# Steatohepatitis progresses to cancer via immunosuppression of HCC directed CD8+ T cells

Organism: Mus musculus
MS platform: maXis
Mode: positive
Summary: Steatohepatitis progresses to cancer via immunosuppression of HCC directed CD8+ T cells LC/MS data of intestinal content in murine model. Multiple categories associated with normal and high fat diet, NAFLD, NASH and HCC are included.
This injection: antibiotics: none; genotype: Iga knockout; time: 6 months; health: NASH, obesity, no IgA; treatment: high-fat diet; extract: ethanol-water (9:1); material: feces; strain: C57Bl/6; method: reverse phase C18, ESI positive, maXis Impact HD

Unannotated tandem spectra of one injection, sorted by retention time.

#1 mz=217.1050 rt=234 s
217.1051	100
133.0071	14
208.1260	12
137.1334	12
195.0365	11
180.0907	11
145.9836	11
150.9706	11
195.0116	11
131.0011	9
173.9871	9
188.1231	8
189.1307	8
166.0171	7
165.9660	6
198.9946	6
136.9153	6
194.9880	4

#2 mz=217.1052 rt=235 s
217.1046	100
183.0649	11
123.0740	11
122.1042	10
194.0689	10
197.0989	10
195.0133	8
152.9413	7
172.9512	6
149.0083	5
132.9601	4

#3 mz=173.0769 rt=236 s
173.0746	100
150.0137	23
131.9284	11
149.9335	11
122.0131	10
132.0029	9
141.0665	7
104.0109	7
113.0306	7
126.0924	7
125.9887	6
148.9916	6
155.9771	6
167.0153	6
99.0419	6
92.8979	5
140.0592	5
149.0123	5

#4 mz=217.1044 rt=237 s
217.1042	100
151.9374	13
176.9767	12
205.1212	11
195.9494	10
194.0467	9
166.0432	9
150.0157	9
173.9563	9
128.9504	8
192.9958	8
133.9271	7
105.0717	7
214.0874	7
116.9802	4
167.0205	4

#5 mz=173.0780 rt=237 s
173.0776	100
151.0193	21
150.0157	18
167.9491	18
131.9222	16
139.0196	16
149.9435	15
167.9727	13
155.1023	12
168.0176	9
141.0150	9
154.1268	8
129.9568	8
130.9926	7
150.9648	7
154.9642	7
167.0111	6
90.9015	5

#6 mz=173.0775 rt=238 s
173.0801	100
150.0136	50
149.0004	23
150.9529	19
131.9283	18
102.0925	14
149.9407	13
130.9872	12
100.9859	11
129.0534	11
162.0027	11
167.9483	11
131.9968	10
156.1027	10
142.9558	10
149.9642	8
121.0040	7
155.9728	7

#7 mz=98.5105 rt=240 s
98.5107	100
87.0002	44
96.0086	10
86.0052	9

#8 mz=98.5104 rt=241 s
96.0087	100
87.0019	70
87.0354	19
85.0209	18
77.9989	17
82.0652	11

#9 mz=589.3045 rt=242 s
343.1653	100
589.3043	70
344.1716	24
213.1241	10
215.1406	5
345.1707	5
180.0963	4
587.3438	4
299.1425	4
466.2369	4
361.2130	4
581.8220	4
86.0940	3
586.3506	3
209.1027	3
464.2139	3
214.1362	3
326.2032	3

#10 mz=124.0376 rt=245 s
124.0384	100
118.0062	6
84.9566	5
119.8456	3

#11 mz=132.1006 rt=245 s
86.0950	100
132.0990	39
121.9611	22
107.0224	14
113.9652	8
123.9588	4

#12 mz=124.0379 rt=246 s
124.0381	100
96.0443	6
78.0265	5
99.9435	5

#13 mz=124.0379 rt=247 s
124.0373	100
113.9621	16
80.0492	10
84.9581	7
90.9469	4
119.0160	4

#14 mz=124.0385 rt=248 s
124.0384	100
78.0282	6
81.9145	5
94.0117	5
100.0325	5
99.9441	3
113.9623	2

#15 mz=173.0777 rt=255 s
173.0777	100
132.0035	31
150.0157	29
131.9291	11
121.0063	10
104.0070	8
127.0339	8
112.0299	7
148.1068	7
151.0415	7
131.0908	7
90.8972	6
118.9841	6
142.0333	6
155.1055	6
149.9356	6
150.9683	6
167.9689	6

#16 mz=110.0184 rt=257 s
96.0073	100
87.0025	85
98.0153	32
77.9980	17
99.9457	14

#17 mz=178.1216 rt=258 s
178.1212	100
127.0693	15
119.0530	13
74.9304	12
130.9994	12
102.9719	12
100.9872	11
167.0217	11
162.0226	10
159.0076	10
167.9990	9
107.0827	8
115.9818	8

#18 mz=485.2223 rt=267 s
369.2457	100
351.2299	37
387.2588	36
211.1220	20
370.2406	19
467.2048	17
210.1428	16
333.2374	16
388.2523	15
482.2328	15
311.1969	15
209.1384	14
341.2445	14
129.1012	13
252.1757	13
329.1016	13
155.0827	13
195.1184	12

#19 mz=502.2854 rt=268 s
502.2910	100
129.1004	34
144.0819	24
485.2214	22
369.2584	22
388.1011	20
431.0449	19
86.0932	19
212.0713	18
342.1840	18
486.2320	18
179.0109	17
297.0794	17
347.1418	17
367.2307	17
449.8569	17
135.1211	16
353.1960	16

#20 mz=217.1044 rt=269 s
217.1045	100
195.0164	14
134.9637	13
116.0615	13
176.0227	11
131.0007	10
173.0774	9
97.1031	8
163.1175	8
215.0766	8
192.9664	8
170.0442	7
102.0481	7
173.9823	7
201.1302	6
175.0965	6
176.9722	5

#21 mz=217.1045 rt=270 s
217.1059	100
119.0823	12
146.0343	12
149.0119	10
131.0475	9
175.1243	8
212.9983	8
121.9649	8
131.0185	8
162.0027	8
169.1075	8
205.0926	8
175.0281	7
215.0597	7
128.9638	6
177.0166	6
151.9395	5
130.9193	4

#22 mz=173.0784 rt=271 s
173.0784	100
150.0134	26
131.9282	19
171.0698	9
132.9541	8
130.9309	7
149.9555	6
132.0080	5
151.0057	5
149.9351	5
148.9744	5
148.9991	4
153.9604	4
139.0175	4
133.0035	3
143.1166	3

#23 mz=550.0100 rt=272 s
526.9974	100
526.5054	36
115.9587	30
527.5038	21
525.9963	18
527.8831	17
366.9229	15
261.1659	15
547.3488	15
548.3114	15
547.3807	14
297.2165	14
319.9454	14
151.9742	13
266.1826	13
410.2515	13
531.5035	13
133.9693	12

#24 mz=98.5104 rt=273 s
87.0023	100
96.0077	81
77.9962	59
86.9858	38
86.0046	25

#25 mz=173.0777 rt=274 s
173.0793	100
150.0126	32
149.9381	29
131.9263	14
167.0014	13
140.0733	12
156.0524	10
99.0762	10
132.0041	9
143.9947	8
125.9604	7
171.0566	4

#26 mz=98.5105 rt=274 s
87.0014	100
96.0074	87
77.9995	15

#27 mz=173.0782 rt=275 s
173.0790	100
132.0034	26
150.0104	23
132.8815	12
131.9326	10
149.9399	8
122.0085	7
151.9331	6
161.0444	6
152.0641	6
132.9279	5
155.9730	5
90.9000	5
127.0343	5
81.0682	5
114.0822	3

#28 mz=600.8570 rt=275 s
600.8601	100
187.0693	46
244.0899	33
357.1710	26
86.0935	22
355.2530	21
329.1800	20
598.3293	20
391.2398	16
301.1566	16
428.2108	16
217.1331	13
185.1238	12
548.3231	12
599.2141	11
199.1716	11
341.2181	11
227.1793	11

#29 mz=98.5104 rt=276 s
96.0058	100
87.0005	56
96.0933	30
86.0055	24

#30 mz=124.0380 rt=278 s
124.0376	100
113.9610	8
105.9364	3

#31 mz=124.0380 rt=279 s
124.0384	100
113.9662	6
80.0498	5
84.9548	5
112.0192	4
105.9305	3
102.9359	3

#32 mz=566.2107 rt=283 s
543.1942	100
445.2278	73
427.2173	49
544.1960	28
525.1846	21
409.2014	16
463.2363	13
526.1914	12
446.2291	9
428.2214	9
545.1890	8
464.2344	4
447.2307	4
296.3525	4
446.1948	3
547.1866	3
563.3473	3
415.2216	3

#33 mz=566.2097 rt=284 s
543.1953	100
445.2280	50
427.2157	45
544.1999	27
446.2339	18
428.2234	15
525.1812	13
463.2384	11
409.2054	8
526.1829	8
545.1889	7
425.1996	6
371.2442	5
407.1910	4
447.2314	4
389.1821	4
357.1764	3
299.1352	3

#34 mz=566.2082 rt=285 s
543.1893	100
445.2271	60
427.2174	40
544.1966	38
525.1854	27
409.2076	16
526.1895	14
463.2352	12
545.1853	9
486.2011	8
446.2256	8
564.3093	7
428.2185	6
411.2069	6
120.0805	6
449.2231	6
559.4589	5
563.3420	5

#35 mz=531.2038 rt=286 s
531.2017	100
142.9380	45
465.2539	44
411.2239	28
86.0965	21
435.2612	21
415.3128	20
413.2588	17
414.2652	16
244.0807	16
427.1956	15
484.1164	15
507.2290	15
426.7170	14
512.2418	14
201.0870	14
254.2068	14
279.9097	14

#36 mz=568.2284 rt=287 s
545.2087	100
527.1981	52
411.2218	39
393.2133	24
447.2433	23
429.2314	19
546.2095	16
528.2030	14
509.1862	9
412.2257	9
543.1913	7
547.2101	6
430.2355	5
529.1980	4
545.1188	4
448.2408	4
465.2482	3
491.1780	3

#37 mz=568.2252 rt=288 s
545.2089	100
527.2000	71
411.2210	48
429.2308	29
393.2110	28
447.2413	27
546.2126	20
412.2220	15
528.2075	13
547.2187	11
394.2148	10
465.2492	9
430.2377	8
448.2459	6
509.1855	6
491.1760	6
529.2010	4
466.2638	4

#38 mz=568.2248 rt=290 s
545.2092	100
527.1977	59
411.2213	46
429.2295	31
447.2398	20
393.2095	19
546.2148	18
528.1996	13
412.2258	11
547.2079	8
448.2441	7
465.2476	7
509.1859	7
430.2324	5
529.2091	5
510.1967	4
394.2137	4
413.2285	4

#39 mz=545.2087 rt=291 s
545.2111	100
411.2157	49
527.2026	36
355.2622	35
427.1931	32
409.1902	29
429.2326	28
543.1737	23
393.2126	22
528.1993	17
373.2861	16
445.2038	15
478.2146	15
465.2541	14
356.2724	14
542.1592	13
447.2415	13
410.1891	12

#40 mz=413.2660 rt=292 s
413.2679	100
355.2647	6
279.1729	5
295.2197	4
299.1811	4
145.1042	4
396.2134	4
358.2402	4
343.2272	3
375.2212	3
293.2044	3
251.0768	3
85.0622	3
394.2273	3
130.0659	3
161.1311	3
208.0968	3
277.1813	3

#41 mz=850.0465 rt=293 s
807.9995	100
850.0523	24
809.0005	16
675.9839	10
563.9564	7
248.9162	5
695.9844	5
810.0054	5
227.1513	4
606.5402	3
187.1082	3
246.9081	3
461.0016	3
451.9523	3
693.9783	3
543.9630	3
254.9714	3
848.4859	3

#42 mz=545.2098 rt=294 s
545.2134	100
527.2033	72
429.2986	62
498.4972	33
507.4934	33
355.2629	32
373.2773	27
528.2054	24
427.1986	24
393.2110	22
429.2296	19
409.1890	18
525.1616	18
543.1758	17
411.2190	17
395.4886	15
448.2477	14
213.1654	12

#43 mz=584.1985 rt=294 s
409.1840	100
543.1700	99
427.1949	82
464.2180	57
561.1798	56
544.1739	35
346.1903	35
542.1666	32
525.1619	31
407.1722	31
410.1876	29
545.1934	28
428.1949	26
465.2220	26
445.2050	23
527.2054	22
526.1615	19
421.2328	18

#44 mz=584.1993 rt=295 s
543.1701	100
409.1836	92
427.1945	69
464.2203	42
561.1881	40
525.1614	38
355.2634	32
465.2183	31
410.1815	28
346.1939	28
463.2179	25
428.1992	20
333.1805	18
406.2188	16
462.2100	15
317.1535	13
407.1737	13
507.1519	13

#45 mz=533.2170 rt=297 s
533.2125	100
142.9371	77
483.2680	59
415.3206	55
416.3232	35
511.2582	28
417.2336	26
493.2486	26
429.2313	23
397.3031	21
531.3647	20
435.2484	20
491.2408	15
373.2607	14
463.2321	13
482.2528	13
447.2493	12
466.2571	12

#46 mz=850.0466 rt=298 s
808.0024	100
850.0469	59
809.0037	21
447.2733	18
675.9783	13
431.9546	9
319.9330	7
373.2763	7
846.4731	7
411.2152	7
227.9250	6
245.9324	5
361.2299	5
276.9748	5
780.7197	5
576.2468	5
847.9833	5
425.2847	5

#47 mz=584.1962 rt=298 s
427.1920	100
561.1741	81
543.1699	65
445.2076	59
409.1841	58
525.1573	40
407.1624	34
346.1901	29
463.2031	25
545.2089	24
527.2010	23
408.1650	22
411.2250	21
464.2123	21
428.1972	20
447.2251	20
306.1081	19
403.1892	17

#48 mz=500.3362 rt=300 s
500.3357	100
349.1613	5
183.1180	4
185.1339	3
298.1938	3
365.8165	3
159.1162	3
150.1341	3
312.1728	3
498.2590	3
355.2638	3
401.2938	3
403.8656	3
430.1845	3
101.0738	2
483.2048	2
221.0857	2
327.2266	2

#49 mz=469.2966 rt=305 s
447.2406	100
465.2534	92
355.2636	79
457.7883	78
429.2329	70
428.2699	60
419.2651	56
410.2560	43
411.2200	41
419.7671	35
401.2543	34
448.2477	32
410.7634	32
458.2890	28
392.2499	26
159.1183	24
466.2600	23
412.2252	20

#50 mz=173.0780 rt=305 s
173.0780	100
150.0123	19
132.0023	14
131.9423	8
112.9912	8
130.0826	5

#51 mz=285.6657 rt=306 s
224.1241	100
260.1471	87
272.1576	69
233.1308	61
242.1353	49
215.1190	47
251.1425	44
263.1520	31
206.1124	18
274.1591	16
254.1460	15
245.1400	15
283.1609	13
196.0943	12
251.0953	8
203.0661	8
191.1028	7
271.1191	7

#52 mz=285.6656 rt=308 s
224.1245	100
260.1440	58
272.1568	51
242.1364	48
251.1401	48
215.1201	41
233.1319	34
206.1149	29
263.1516	19
274.1542	14
283.1611	12
145.0983	9
218.1239	9
150.0604	8
200.1025	8
187.1053	8
214.1082	8
254.1424	8

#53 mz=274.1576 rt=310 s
251.1426	100
81.0671	63
260.1410	56
214.1009	46
159.1145	42
224.1254	40
233.1323	40
272.1581	38
242.1331	35
223.1222	33
163.1157	30
154.9899	29
186.1004	26
223.0788	26
253.7221	26
111.9694	25
85.0635	24
232.1205	24

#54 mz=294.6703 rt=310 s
235.1158	100
223.1070	57
113.9614	52
244.1193	44
119.0795	31
154.9861	29
232.1161	26
121.0984	23
81.0660	22
214.1016	21
285.1472	20
205.0412	19
145.0971	19
159.1153	19
166.0126	19
131.0838	18
293.1568	17
151.1174	17

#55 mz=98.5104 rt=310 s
98.5092	100
87.0026	67
96.0068	11
90.9464	8
95.5077	8

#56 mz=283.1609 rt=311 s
224.1260	100
215.1186	93
242.1337	69
233.1323	59
206.1139	47
251.1419	37
260.1488	33
168.1070	22
95.0839	21
178.0890	16
274.1580	15
177.0979	15
119.0796	15
254.1533	15
272.1549	15
233.0808	13
235.0401	12
85.0397	11

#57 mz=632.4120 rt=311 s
632.4125	100
355.2641	81
373.2759	59
447.2401	55
448.2483	48
429.2309	44
356.2693	36
411.2247	35
465.2507	29
430.2364	25
513.3189	25
374.2785	25
605.3911	23
466.2514	20
431.2861	20
622.4006	20
525.1951	19
483.2637	17

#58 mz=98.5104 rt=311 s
87.0024	100
96.0080	57
82.9941	19

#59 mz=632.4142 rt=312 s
632.4228	100
355.2641	77
447.2418	65
429.2269	51
465.2494	45
373.2773	41
466.2516	28
448.2459	27
411.2236	26
356.2629	19
614.9034	18
375.2742	16
173.1289	16
467.2581	15
430.2414	13
199.1529	11
629.9540	11
483.2508	11

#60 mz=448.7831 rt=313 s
447.2468	100
355.2640	87
437.2753	82
429.2291	50
392.2469	35
428.2699	29
437.7738	29
147.1176	20
401.2691	19
410.2575	19
428.7853	18
419.2738	17
431.3294	17
207.1388	16
430.2337	16
223.1454	15
356.2658	15
373.2803	13

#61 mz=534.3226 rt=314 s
534.3204	100
465.2537	20
447.2408	12
493.2450	8
466.2560	6
195.1178	6
516.3092	4
411.2227	4
355.2707	3
429.2283	3
211.1480	3
311.2024	3
235.1457	3
448.2434	3
183.1154	3
124.0383	3
266.1872	3
125.0738	2

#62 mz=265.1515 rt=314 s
232.1183	100
242.1362	96
250.1312	90
233.1328	89
241.1277	78
223.1140	63
253.1391	57
214.1112	50
224.1228	48
205.1084	32
259.1369	29
251.1411	28
245.1404	26
196.1015	22
250.0684	22
157.0574	21
260.1511	21
240.1173	20

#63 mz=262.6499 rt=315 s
241.1275	100
250.1339	51
232.1239	25
223.1160	23
215.1200	17
224.1274	17
261.1343	14
214.1153	13
222.0959	13
124.8808	13
225.0746	12
253.1385	11
206.1229	9
234.1058	9
237.0577	9
259.1344	9
242.0410	8
122.0367	8

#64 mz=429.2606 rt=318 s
429.2647	100
413.3033	35
427.2607	16
371.2640	12
354.2466	9
355.2626	8
101.0585	8
159.1283	7
261.1535	7
173.1326	6
303.1809	6
335.1190	6
381.2379	6
109.0986	6
418.7513	6
95.0828	6
414.3103	6
187.1424	5

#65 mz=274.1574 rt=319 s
224.1247	100
233.1308	65
215.1176	43
272.1552	40
85.0624	24
113.9624	23
191.0988	21
214.0997	20
187.1478	19
218.1291	18
241.1150	18
225.1125	14
234.0968	14
93.0687	14
148.1193	14
171.0708	13
263.1596	13
176.1458	13

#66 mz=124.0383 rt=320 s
124.0372	100
123.0550	27
124.0853	22
123.9635	14
123.0751	5
124.0598	4

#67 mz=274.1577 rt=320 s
224.1232	100
263.1498	72
113.9616	48
214.1096	47
272.1521	37
233.1311	30
176.1199	23
154.9866	21
225.1312	21
187.1082	20
264.1399	20
121.1186	19
147.0582	19
236.1436	18
131.9736	18
180.0675	17
186.0728	17
118.9539	16

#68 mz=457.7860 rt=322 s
445.2028	100
427.2526	60
418.2444	59
418.7462	42
419.2499	41
409.7399	39
427.7542	35
409.2380	33
400.2325	29
355.2624	27
135.1134	26
436.2548	25
455.2610	25
436.7634	22
446.2120	21
445.7646	20
187.1467	18
279.0889	17

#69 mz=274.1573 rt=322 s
233.1372	100
224.1294	88
263.1516	83
113.9633	56
272.1478	49
154.9903	44
187.1114	33
224.0061	32
217.0885	31
240.1222	31
132.9756	30
195.1312	30
243.1151	30
254.1450	30
272.1764	30
229.1652	29
83.0834	28
264.1295	27

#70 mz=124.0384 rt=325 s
124.0386	100
121.0131	9
115.9458	8
78.0304	5
113.9602	5
117.9557	4
99.9432	3

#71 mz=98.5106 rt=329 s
87.0026	100
96.0056	43
94.9985	34
88.9501	24

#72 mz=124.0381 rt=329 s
124.0386	100
117.9547	7
114.9624	6
79.0264	6
99.9432	6

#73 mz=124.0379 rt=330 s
124.0383	100
113.9626	10
103.0345	8
109.9351	5
122.0179	3

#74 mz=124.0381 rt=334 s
124.0381	100
113.9594	14
84.9586	12
88.0747	5
99.9452	4
83.0615	4
